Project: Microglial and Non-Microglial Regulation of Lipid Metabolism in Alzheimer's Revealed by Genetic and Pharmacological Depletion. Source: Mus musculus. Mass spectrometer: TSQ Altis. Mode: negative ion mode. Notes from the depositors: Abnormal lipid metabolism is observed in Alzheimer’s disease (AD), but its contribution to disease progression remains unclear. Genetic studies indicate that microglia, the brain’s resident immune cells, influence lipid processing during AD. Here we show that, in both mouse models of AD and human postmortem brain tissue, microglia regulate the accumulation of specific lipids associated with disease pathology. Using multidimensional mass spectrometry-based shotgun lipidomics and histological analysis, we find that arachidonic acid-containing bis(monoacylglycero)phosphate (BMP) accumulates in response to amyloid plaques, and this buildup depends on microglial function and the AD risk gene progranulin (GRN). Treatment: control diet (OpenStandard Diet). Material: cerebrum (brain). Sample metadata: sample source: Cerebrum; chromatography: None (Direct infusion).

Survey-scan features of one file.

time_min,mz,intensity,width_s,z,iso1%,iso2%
0.19,867.6,5.9e4,13,-,-,-
0.19,938.4,5.9e4,6,-,-,-
0.19,669.4,5.8e4,5,-,-,-
0.19,945.4,5.0e4,14,-,-,-
0.19,948.6,4.6e4,11,-,-,-
0.19,989.9,4.0e4,7,-,-,-
0.19,914.4,3.4e4,7,-,-,-
0.20,765.0,9.1e4,11,-,-,-
0.20,650.7,8.7e4,7,-,-,-
0.20,803.7,8.4e4,11,-,-,-
0.20,772.2,8.3e4,6,-,-,-
0.20,841.0,7.5e4,6,-,-,-
0.20,847.1,6.7e4,7,-,-,-
0.20,681.1,6.3e4,5,-,-,-
0.20,993.3,6.3e4,6,-,-,-
0.20,809.5,6.1e4,9,-,-,-
0.20,977.5,5.8e4,17,-,-,-
0.20,952.0,5.2e4,10,-,-,-
0.21,789.6,7.4e4,19,-,-,-
0.21,798.8,6.7e4,10,-,-,-
0.21,783.0,6.6e4,10,-,-,-
0.21,969.7,6.3e4,7,-,-,-
0.21,711.3,6.2e4,6,-,-,-
0.21,872.2,5.4e4,6,-,-,-
0.21,893.5,5.3e4,7,-,-,-
0.21,956.1,4.6e4,26,-,-,-
0.21,991.4,4.3e4,14,-,-,-
0.23,716.5,9.1e4,9,-,-,-
0.23,784.4,7.3e4,19,-,-,-
0.23,705.5,7.0e4,9,-,-,-
0.23,973.2,6.5e4,6,-,-,-
0.23,893.8,5.8e4,7,-,-,-
0.23,640.4,5.5e4,14,-,-,-
0.23,891.3,5.3e4,10,-,-,-
0.23,962.0,5.0e4,10,-,-,-
0.23,748.2,4.8e4,6,-,-,-
0.23,926.7,4.7e4,3,-,-,-
0.23,920.0,4.4e4,8,-,-,-
0.23,870.6,3.1e4,6,-,-,-
0.23,905.9,2.1e4,4,-,-,-
